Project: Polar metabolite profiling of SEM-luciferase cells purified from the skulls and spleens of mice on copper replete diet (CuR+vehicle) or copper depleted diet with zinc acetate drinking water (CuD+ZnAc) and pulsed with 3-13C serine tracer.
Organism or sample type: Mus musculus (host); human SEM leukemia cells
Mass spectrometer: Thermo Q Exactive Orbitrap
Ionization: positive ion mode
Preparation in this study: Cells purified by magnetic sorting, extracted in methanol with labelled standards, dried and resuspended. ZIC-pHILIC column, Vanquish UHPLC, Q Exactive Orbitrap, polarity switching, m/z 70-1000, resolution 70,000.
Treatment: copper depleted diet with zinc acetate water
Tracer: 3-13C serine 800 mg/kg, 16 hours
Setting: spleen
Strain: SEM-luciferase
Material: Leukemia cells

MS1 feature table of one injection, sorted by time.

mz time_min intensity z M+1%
210.110 0.78 9.1e4 - -
328.161 0.78 7.0e4 - -
228.118 0.80 9.9e4 - -
128.118 0.82 3.0e5 - -
753.487 0.82 1.2e5 - -
282.106 0.82 1.1e5 - -
784.551 0.82 1.1e5 - -
647.351 0.82 1.1e5 - -
135.080 0.82 9.5e4 - -
196.096 0.82 9.4e4 - -
433.306 0.82 8.6e4 - -
193.142 0.82 8.2e4 - -
164.143 0.84 1.1e5 - -
137.045 0.84 8.9e4 - -
425.387 0.84 8.8e4 - -
301.077 0.84 8.4e4 - -
133.079 0.84 7.9e4 - -
168.065 0.84 7.9e4 - -
87.091 0.86 5.5e5 - -
153.113 0.86 1.9e5 - -
147.091 0.86 1.3e5 - -
173.164 0.86 1.0e5 - -
758.537 0.86 8.1e4 - -
686.406 0.86 7.8e4 - -
375.302 0.86 7.7e4 - -
766.499 0.86 7.6e4 - -
130.086 0.88 1.0e5 - -
196.132 0.88 9.3e4 - -
266.144 0.88 8.9e4 - -
147.080 0.88 8.1e4 - -
547.485 0.88 7.9e4 - -
117.065 0.90 1.9e5 - -
175.097 0.90 1.2e5 - -
155.092 0.90 1.1e5 - -
139.086 0.90 9.8e4 - -
647.380 0.92 1.8e5 - -
168.076 0.92 8.9e4 - -
472.333 0.92 8.0e4 - -
746.532 0.94 9.0e4 - -
173.136 0.95 1.1e5 - -
102.091 0.95 1.0e5 - -
346.242 0.95 9.6e4 - -
89.070 0.97 1.0e5 - -
282.269 0.97 8.8e4 - -
129.102 0.97 8.2e4 - -
732.518 0.99 1.0e5 - -
124.039 0.99 9.3e4 - -
796.589 0.99 9.0e4 - -
411.335 0.99 8.6e4 - -
219.054 0.99 8.3e4 - -
136.075 0.99 7.4e4 - -
179.092 1.01 1.6e5 - -
796.509 1.01 1.3e5 - -
259.080 1.01 1.0e5 - -
651.437 1.01 1.0e5 - -
302.221 1.01 9.3e4 - -
124.111 1.01 8.0e4 - -
504.330 1.03 1.4e5 - -
328.161 1.03 1.2e5 - -
228.155 1.03 1.1e5 - -
476.277 1.03 9.4e4 - -
105.042 1.03 8.9e4 - -
84.063 1.03 8.3e4 - -
236.159 1.03 8.1e4 - -
556.407 1.05 1.3e5 - -
483.379 1.05 1.2e5 - -
154.122 1.05 1.1e5 - -
278.111 1.05 1.0e5 - -
343.279 1.05 9.9e4 - -
124.075 1.05 8.8e4 - -
383.380 1.05 8.4e4 - -
213.096 1.05 8.1e4 - -
316.271 1.05 7.9e4 - -
600.433 1.05 7.4e4 - -
333.286 1.07 1.2e5 - -
170.092 1.07 1.1e5 - -
446.360 1.07 1.0e5 - -
240.155 1.07 9.9e4 - -
680.399 1.07 9.4e4 - -
149.059 1.07 7.5e4 - -
150.102 1.09 1.4e5 - -
124.039 1.11 8.8e4 - -
258.162 1.13 1.0e5 - -
136.039 1.13 1.0e5 - -
173.136 1.13 1.0e5 - -
309.215 1.13 9.9e4 - -
183.137 1.13 9.3e4 - -
734.535 1.19 8.4e4 - -
208.131 1.21 8.6e4 - -
547.485 1.21 7.3e4 - -
196.096 1.23 1.0e5 - -
753.376 1.23 1.0e5 - -
229.175 1.23 9.9e4 - -
154.049 1.23 9.4e4 - -
766.500 1.23 8.8e4 - -
212.126 1.23 8.3e4 - -
224.125 1.23 8.0e4 - -
137.045 1.23 8.0e4 - -
220.130 1.25 8.3e4 - -
270.235 1.27 7.9e4 - -
